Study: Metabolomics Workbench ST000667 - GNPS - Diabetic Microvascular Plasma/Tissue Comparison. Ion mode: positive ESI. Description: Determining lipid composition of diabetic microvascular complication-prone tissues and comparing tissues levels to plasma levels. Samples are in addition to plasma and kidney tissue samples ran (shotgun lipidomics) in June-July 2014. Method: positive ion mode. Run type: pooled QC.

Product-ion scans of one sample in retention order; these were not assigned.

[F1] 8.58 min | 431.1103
peaks <- data.frame(x = c(116.970, 195.036, 237.083, 431.114),
  i = c(15, 70, 100, 11))

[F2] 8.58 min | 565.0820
peaks <- data.frame(x = c(195.036, 311.000, 329.005, 353.042, 371.053, 565.081),
  i = c(23, 5, 12, 3, 100, 9))

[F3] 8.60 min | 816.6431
peaks <- data.frame(x = c(184.076, 185.074, 195.034, 654.635, 654.665, 673.442, 675.606, 675.622, 675.653, 756.591, 758.568, 816.654),
  i = c(33, 12, 100, 9, 18, 6, 6, 13, 9, 10, 25, 78))

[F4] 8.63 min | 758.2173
peaks <- data.frame(x = c(147.065, 149.045, 207.032, 221.085, 225.043, 266.999, 281.052, 295.103, 299.062, 326.966, 341.018, 355.070, 359.029, 369.122, 400.986, 415.036, 429.089, 475.001, 503.107, 741.196, 755.783, 758.219),
  i = c(3, 2, 2, 8, 1, 2, 32, 2, 8, 3, 16, 14, 3, 1, 1, 14, 23, 1, 31, 2, 2, 100))

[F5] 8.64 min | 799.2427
peaks <- data.frame(x = c(59.063, 217.018, 411.046, 605.076, 796.678, 799.245),
  i = c(21, 8, 16, 4, 1, 100))

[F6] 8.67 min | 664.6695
peaks <- data.frame(x = c(59.064, 278.284, 279.286, 280.287, 339.286, 365.330, 369.344, 370.358, 496.269, 606.608, 608.395, 628.631, 629.543, 646.637, 647.528, 647.556, 647.658, 664.667),
  i = c(11, 9, 8, 3, 2, 1, 3, 1, 2, 3, 2, 9, 6, 46, 2, 4, 5, 100))

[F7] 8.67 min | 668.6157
peaks <- data.frame(x = c(339.289, 369.334, 633.576, 650.636, 651.594),
  i = c(10, 16, 100, 15, 3))

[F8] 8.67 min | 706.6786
peaks <- data.frame(x = c(59.063, 262.256, 333.281, 339.286, 407.315, 409.328, 411.345, 435.354, 489.394, 573.496, 601.516, 630.616, 647.550, 648.624, 671.552, 689.563, 704.395, 704.428, 706.678),
  i = c(15, 2, 1, 1, 2, 5, 2, 1, 1, 1, 2, 4, 1, 1, 2, 2, 1, 1, 100))

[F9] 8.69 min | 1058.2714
peaks <- data.frame(x = c(281.051, 297.081, 299.064, 341.017, 342.018, 343.014, 355.069, 356.070, 357.067, 371.101, 372.102, 373.099, 429.088, 430.088, 431.086, 445.119, 446.120, 447.117, 505.105, 519.136, 521.133, 1058.269),
  i = c(3, 1, 1, 4, 1, 1, 12, 5, 6, 16, 8, 7, 6, 3, 4, 9, 6, 6, 1, 2, 2, 100))

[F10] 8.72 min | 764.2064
peaks <- data.frame(x = c(73.045, 209.027, 281.049, 282.055, 283.052, 284.035, 329.972, 343.014, 344.016, 418.041, 432.075, 435.082, 508.088, 509.089, 579.520, 621.896, 761.783, 764.202),
  i = c(2, 1, 3, 5, 12, 1, 3, 1, 3, 4, 3, 1, 4, 4, 9, 1, 1, 100))

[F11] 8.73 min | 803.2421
peaks <- data.frame(x = c(59.063, 184.074, 185.071, 393.029, 594.881, 609.040, 661.650, 743.362, 743.439, 803.241),
  i = c(11, 1, 2, 7, 4, 4, 10, 1, 11, 100))

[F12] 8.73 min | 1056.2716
peaks <- data.frame(x = c(223.064, 266.997, 281.050, 297.083, 299.059, 341.017, 355.069, 359.028, 371.100, 415.036, 429.086, 445.118, 503.104, 519.135, 593.151, 1056.269),
  i = c(1, 2, 5, 2, 1, 5, 18, 1, 24, 1, 11, 16, 3, 4, 1, 100))

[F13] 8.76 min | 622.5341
peaks <- data.frame(x = c(161.096, 191.106, 203.107, 217.157, 219.102, 221.116, 259.172, 261.151, 264.270, 275.169, 276.171, 473.397, 487.447, 501.451, 529.459, 539.259, 545.457, 546.468, 605.619, 622.539),
  i = c(32, 3, 26, 12, 12, 4, 6, 7, 6, 6, 9, 52, 10, 11, 100, 4, 17, 6, 5, 21))

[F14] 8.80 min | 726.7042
peaks <- data.frame(x = c(59.062, 165.088, 279.252, 308.295, 308.371, 358.199, 369.347, 370.354, 371.363, 523.475, 579.534, 611.548, 614.505, 619.627, 664.640, 668.600, 668.622, 668.648, 685.435, 709.352, 709.599, 726.705),
  i = c(8, 10, 6, 11, 6, 3, 5, 13, 12, 4, 30, 11, 9, 9, 2, 14, 22, 2, 9, 31, 30, 100))

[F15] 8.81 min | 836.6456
peaks <- data.frame(x = c(361.275, 378.398, 476.389, 484.294, 521.437, 521.455, 545.449, 545.492, 573.476, 599.508, 601.548, 642.619, 695.632, 715.447, 716.457, 793.087, 793.583, 801.647, 801.675, 801.713, 809.374, 836.654),
  i = c(4, 3, 9, 5, 3, 3, 8, 3, 5, 4, 4, 10, 3, 5, 17, 5, 4, 2, 9, 10, 2, 100))

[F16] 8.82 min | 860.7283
peaks <- data.frame(x = c(543.444, 545.455, 547.465, 549.484, 569.462, 597.487, 807.687, 825.692, 860.725),
  i = c(8, 6, 11, 8, 5, 10, 4, 100, 88))

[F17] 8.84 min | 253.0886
peaks <- data.frame(x = c(59.063, 88.937, 114.952, 116.968, 134.978, 195.037, 253.087),
  i = c(39, 3, 3, 75, 7, 100, 16))

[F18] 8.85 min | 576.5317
peaks <- data.frame(x = c(107.050, 149.062, 167.067, 219.173, 447.381, 496.408, 503.441, 576.524),
  i = c(24, 28, 35, 15, 69, 4, 100, 36))

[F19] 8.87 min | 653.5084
peaks <- data.frame(x = c(222.789, 222.893, 227.172, 235.168, 243.145, 275.271, 279.279, 348.302, 433.355, 433.377, 511.392, 527.364, 567.413, 569.453, 593.182, 593.213, 595.384, 634.652, 636.463, 653.508),
  i = c(7, 10, 15, 8, 23, 11, 3, 27, 15, 10, 17, 15, 4, 82, 12, 12, 4, 4, 12, 100))

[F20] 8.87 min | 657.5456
peaks <- data.frame(x = c(59.064, 95.084, 240.241, 355.292, 356.287, 370.306, 383.318, 384.317, 384.344, 411.346, 412.353, 421.232, 440.382, 523.455, 524.476, 552.499, 579.565, 592.373, 610.365, 622.598, 640.438, 655.446),
  i = c(26, 9, 5, 5, 31, 10, 73, 100, 9, 9, 19, 7, 5, 8, 17, 99, 8, 19, 9, 4, 26, 9))

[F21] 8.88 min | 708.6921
peaks <- data.frame(x = c(59.063, 278.279, 411.323, 411.345, 437.360, 465.393, 491.405, 519.438, 547.463, 597.391, 632.627, 650.642, 651.207, 667.222, 667.235, 673.590, 690.671, 708.692),
  i = c(10, 1, 1, 2, 3, 1, 4, 4, 1, 1, 3, 1, 1, 1, 2, 2, 2, 100))

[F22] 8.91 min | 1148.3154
peaks <- data.frame(x = c(281.053, 297.083, 299.058, 341.014, 355.068, 356.076, 371.101, 372.102, 373.102, 415.023, 429.088, 430.091, 445.118, 446.113, 447.116, 503.111, 519.134, 922.169, 953.744, 953.809, 1113.288, 1148.313),
  i = c(2, 1, 1, 2, 9, 1, 14, 1, 1, 1, 7, 2, 13, 1, 1, 1, 2, 1, 1, 1, 4, 100))

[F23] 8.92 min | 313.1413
peaks <- data.frame(x = c(62.983, 91.056, 105.032, 149.022, 205.085, 226.984, 269.035),
  i = c(8, 80, 23, 100, 28, 24, 4))

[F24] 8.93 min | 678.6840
peaks <- data.frame(x = c(59.063, 133.087, 161.132, 264.272, 282.284, 292.287, 293.297, 295.295, 367.341, 369.349, 580.528, 580.543, 618.179, 642.636, 643.516, 643.555, 660.650, 660.672, 661.424, 672.586, 672.626, 678.676),
  i = c(19, 4, 5, 4, 9, 4, 20, 6, 16, 100, 10, 6, 18, 6, 16, 39, 63, 5, 9, 3, 74, 88))

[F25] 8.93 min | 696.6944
peaks <- data.frame(x = c(59.063, 147.117, 189.166, 293.212, 311.220, 369.349, 579.524, 581.539, 633.629, 679.562, 696.693),
  i = c(7, 3, 5, 12, 11, 100, 3, 40, 3, 15, 44))

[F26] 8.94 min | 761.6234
peaks <- data.frame(x = c(59.066, 112.094, 124.996, 149.045, 184.070, 184.075, 221.083, 281.048, 281.059, 282.043, 283.044, 284.050, 341.013, 343.026, 344.022, 356.061, 372.098, 416.035, 431.089, 566.097, 701.531, 761.615),
  i = c(12, 2, 4, 3, 12, 4, 7, 14, 4, 6, 11, 8, 6, 4, 6, 6, 11, 20, 5, 3, 12, 100))

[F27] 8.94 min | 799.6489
peaks <- data.frame(x = c(59.062, 217.017, 218.022, 393.032, 411.046, 412.044, 526.407, 605.068, 694.598, 695.569, 695.607, 739.519, 799.642),
  i = c(4, 63, 6, 6, 100, 4, 5, 21, 3, 3, 24, 7, 86))

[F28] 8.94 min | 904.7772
peaks <- data.frame(x = c(59.064, 195.039, 220.175, 253.087, 254.094, 293.213, 575.487, 577.518, 587.452, 587.493, 605.471, 605.520, 631.496, 639.929, 649.509, 800.598, 851.704, 869.725, 869.758, 887.710, 887.722, 887.742),
  i = c(16, 9, 7, 46, 11, 23, 8, 90, 17, 25, 86, 9, 100, 9, 12, 10, 17, 15, 10, 16, 10, 7))

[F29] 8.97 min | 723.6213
peaks <- data.frame(x = c(59.064, 370.365, 579.529, 580.348, 608.548, 632.631, 632.663, 650.643, 706.499, 706.546, 723.613),
  i = c(12, 10, 16, 13, 10, 34, 8, 5, 100, 8, 28))

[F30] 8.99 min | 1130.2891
peaks <- data.frame(x = c(223.063, 266.999, 281.051, 297.083, 299.061, 341.017, 355.070, 359.029, 371.101, 415.036, 429.088, 445.119, 503.105, 519.136, 1130.290),
  i = c(1, 1, 4, 1, 1, 5, 17, 1, 25, 1, 12, 18, 4, 4, 100))

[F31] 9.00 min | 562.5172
peaks <- data.frame(x = c(85.108, 121.066, 163.077, 175.074, 177.093, 219.111, 247.176, 275.172, 433.369, 489.404, 489.437, 545.448, 545.463, 545.502, 562.512),
  i = c(5, 56, 31, 5, 5, 8, 6, 18, 100, 12, 47, 14, 38, 3, 25))

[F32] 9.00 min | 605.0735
peaks <- data.frame(x = c(217.017, 411.044, 440.933),
  i = c(100, 74, 6))

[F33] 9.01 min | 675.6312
peaks <- data.frame(x = c(582.972, 615.178, 616.167, 675.634),
  i = c(1, 2, 2, 100))

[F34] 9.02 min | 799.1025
peaks <- data.frame(x = c(217.018, 411.047, 587.064, 605.074, 799.098),
  i = c(52, 100, 3, 32, 20))

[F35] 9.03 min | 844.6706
peaks <- data.frame(x = c(116.969, 195.036, 549.486, 571.475, 573.487, 599.501, 632.640, 786.608, 827.684, 827.710, 844.668),
  i = c(4, 81, 4, 5, 4, 4, 3, 5, 5, 21, 100))

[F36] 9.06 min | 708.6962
peaks <- data.frame(x = c(59.063, 407.315, 409.330, 411.346, 435.344, 437.363, 441.289, 463.376, 491.402, 493.420, 521.451, 549.484, 575.501, 593.537, 603.531, 632.630, 647.455, 650.640, 673.612, 691.593, 691.713, 708.691),
  i = c(9, 2, 6, 10, 15, 4, 1, 4, 1, 1, 2, 25, 8, 1, 3, 3, 3, 1, 1, 1, 1, 100))

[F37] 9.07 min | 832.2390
peaks <- data.frame(x = c(147.066, 207.032, 221.085, 266.999, 281.051, 295.103, 299.062, 326.965, 341.018, 355.070, 400.984, 415.036, 429.088, 489.054, 503.106, 577.125, 815.212, 829.564, 832.234),
  i = c(2, 2, 12, 3, 20, 3, 5, 2, 8, 56, 3, 9, 13, 2, 13, 7, 4, 2, 100))

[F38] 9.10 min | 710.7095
peaks <- data.frame(x = c(59.063, 324.202, 341.210, 342.211, 551.492, 634.644, 652.652, 675.598, 708.263, 710.711),
  i = c(14, 1, 4, 3, 2, 1, 2, 1, 1, 100))

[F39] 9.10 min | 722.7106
peaks <- data.frame(x = c(59.063, 113.098, 278.285, 369.350, 425.361, 451.388, 463.374, 477.392, 505.431, 521.439, 547.470, 561.486, 575.491, 607.560, 628.652, 646.651, 654.659, 664.662, 687.632, 704.686, 720.416, 722.710),
  i = c(15, 1, 1, 2, 2, 1, 1, 1, 1, 1, 1, 1, 1, 1, 1, 4, 1, 1, 1, 2, 1, 100))

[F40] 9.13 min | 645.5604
peaks <- data.frame(x = c(135.115, 147.114, 161.132, 175.151, 189.160, 215.176, 233.228, 277.213, 367.338, 369.353, 645.555),
  i = c(3, 4, 4, 3, 3, 3, 4, 9, 8, 100, 52))

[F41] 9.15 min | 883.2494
peaks <- data.frame(x = c(69.048, 69.068, 195.039, 217.016, 357.068, 373.106, 434.082, 573.478, 602.513, 687.645, 688.634, 689.539, 689.573, 717.958, 823.601, 865.712, 883.250),
  i = c(11, 1, 1, 1, 1, 1, 1, 2, 1, 1, 2, 3, 4, 3, 3, 2, 100))

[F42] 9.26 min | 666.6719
peaks <- data.frame(x = c(280.297, 298.308, 316.324, 369.351, 370.355, 371.358, 630.640, 648.661, 649.578, 666.670),
  i = c(3, 6, 2, 14, 17, 13, 4, 67, 5, 100))

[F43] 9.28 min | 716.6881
peaks <- data.frame(x = c(59.064, 716.688),
  i = c(37, 100))

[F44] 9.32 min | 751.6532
peaks <- data.frame(x = c(59.063, 365.153, 383.164, 383.179, 691.517, 733.720, 751.652),
  i = c(14, 14, 10, 3, 5, 10, 100))

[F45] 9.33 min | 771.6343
peaks <- data.frame(x = c(59.064, 114.094, 352.210, 352.224, 360.355, 370.223, 412.105, 431.275, 431.293, 640.605, 640.629, 687.557, 689.566, 706.453, 709.550, 711.212, 711.560, 711.615, 736.511, 736.549, 753.544, 753.575),
  i = c(6, 14, 24, 16, 14, 14, 7, 20, 27, 24, 31, 13, 42, 19, 62, 13, 100, 6, 13, 13, 18, 23))

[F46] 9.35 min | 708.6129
peaks <- data.frame(x = c(287.277, 288.272, 303.243, 304.233, 367.330, 368.335, 369.351, 370.354, 371.357, 667.235, 673.578, 691.615),
  i = c(5, 5, 4, 8, 5, 9, 54, 100, 51, 11, 59, 3))

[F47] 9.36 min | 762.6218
peaks <- data.frame(x = c(463.376, 465.392, 467.410, 491.409, 517.421, 519.436, 545.452, 547.470, 573.484, 575.502, 601.515, 680.618, 702.598, 745.632),
  i = c(20, 44, 4, 21, 5, 10, 14, 5, 17, 5, 22, 100, 6, 8))

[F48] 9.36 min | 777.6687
peaks <- data.frame(x = c(59.063, 372.106, 478.421, 521.345, 545.452, 571.465, 602.526, 680.612, 709.365, 709.396, 717.458, 741.627, 775.136, 777.665),
  i = c(10, 1, 1, 1, 1, 1, 1, 1, 1, 1, 1, 1, 1, 100))

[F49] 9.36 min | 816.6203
peaks <- data.frame(x = c(337.245, 696.584, 756.604, 757.606, 758.572, 816.622),
  i = c(7, 21, 100, 3, 7, 14))

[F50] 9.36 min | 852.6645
peaks <- data.frame(x = c(116.968, 195.036, 551.509, 579.532, 658.639, 688.567, 852.665),
  i = c(5, 100, 4, 6, 5, 16, 55))

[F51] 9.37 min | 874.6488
peaks <- data.frame(x = c(195.038, 217.019, 261.217, 563.465, 579.548, 589.482, 600.504, 680.617, 689.646, 812.499, 856.770, 857.746, 874.649),
  i = c(7, 45, 4, 5, 7, 8, 4, 100, 6, 5, 3, 31, 78))

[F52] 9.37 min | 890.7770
peaks <- data.frame(x = c(261.220, 573.485, 577.516, 599.501, 837.727, 855.739, 890.774),
  i = c(8, 19, 27, 28, 9, 100, 50))

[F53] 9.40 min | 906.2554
peaks <- data.frame(x = c(207.032, 221.084, 266.999, 281.051, 295.103, 299.061, 341.018, 355.070, 359.028, 369.121, 400.984, 415.036, 429.088, 489.053, 503.106, 577.124, 651.140, 889.229, 903.342, 906.253),
  i = c(2, 8, 2, 9, 4, 2, 11, 30, 2, 2, 2, 3, 41, 2, 5, 2, 2, 4, 1, 100))

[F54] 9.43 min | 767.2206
peaks <- data.frame(x = c(73.049, 207.031, 221.085, 223.064, 225.042, 267.000, 281.051, 285.011, 297.081, 299.059, 341.017, 355.069, 359.030, 371.101, 372.102, 415.037, 429.089, 445.119, 503.107, 767.224),
  i = c(3, 6, 4, 31, 5, 15, 41, 4, 28, 10, 33, 100, 6, 83, 3, 4, 45, 32, 10, 71))

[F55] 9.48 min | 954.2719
peaks <- data.frame(x = c(59.063, 223.063, 266.999, 281.051, 282.050, 297.081, 299.064, 341.019, 355.068, 356.068, 357.068, 371.100, 372.100, 373.101, 429.090, 430.085, 431.090, 445.120, 446.119, 447.117, 519.142, 954.266),
  i = c(2, 3, 2, 6, 2, 3, 2, 5, 17, 6, 2, 18, 6, 2, 7, 3, 2, 8, 3, 2, 1, 100))

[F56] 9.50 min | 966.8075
peaks <- data.frame(x = c(195.036, 577.516, 601.513, 603.532, 604.532, 605.541, 629.541, 649.513, 651.538, 931.764, 966.800),
  i = c(4, 4, 3, 17, 3, 5, 4, 14, 5, 100, 97))

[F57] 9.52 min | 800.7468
peaks <- data.frame(x = c(155.069, 217.020, 227.055, 228.058, 229.058, 259.083, 264.266, 411.043, 412.049, 479.411, 502.499, 511.366, 512.362, 513.365, 518.496, 520.496, 606.076, 718.600, 718.642, 782.738, 783.652, 800.743),
  i = c(4, 5, 15, 6, 4, 7, 23, 7, 5, 13, 17, 5, 15, 11, 6, 8, 8, 39, 5, 100, 28, 34))

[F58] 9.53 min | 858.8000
peaks <- data.frame(x = c(195.037, 196.041, 313.273, 545.444, 547.470, 549.485, 561.460, 573.491, 575.503, 585.454, 599.501, 601.511, 613.478, 763.504, 793.550, 823.682, 841.692),
  i = c(22, 4, 3, 3, 100, 58, 3, 11, 33, 5, 9, 5, 5, 4, 5, 3, 30))

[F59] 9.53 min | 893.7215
peaks <- data.frame(x = c(573.473, 574.491, 575.502, 576.503, 577.518, 578.521, 592.492, 594.504, 597.480, 601.523, 602.519, 603.527, 604.533, 811.609, 828.652, 840.751, 846.674, 858.698, 858.750, 876.726, 876.772, 893.718),
  i = c(1, 1, 3, 6, 3, 6, 1, 1, 1, 3, 6, 2, 5, 1, 2, 2, 1, 1, 12, 3, 2, 100))

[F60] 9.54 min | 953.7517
peaks <- data.frame(x = c(59.064, 195.037, 223.064, 281.050, 297.085, 341.016, 355.071, 356.073, 371.102, 372.103, 429.087, 445.120, 446.124, 654.482, 759.570, 819.637, 846.550, 864.574, 871.718, 918.752, 936.638, 936.676),
  i = c(13, 14, 15, 33, 14, 26, 100, 16, 100, 29, 38, 66, 25, 13, 26, 43, 18, 13, 26, 30, 17, 28))
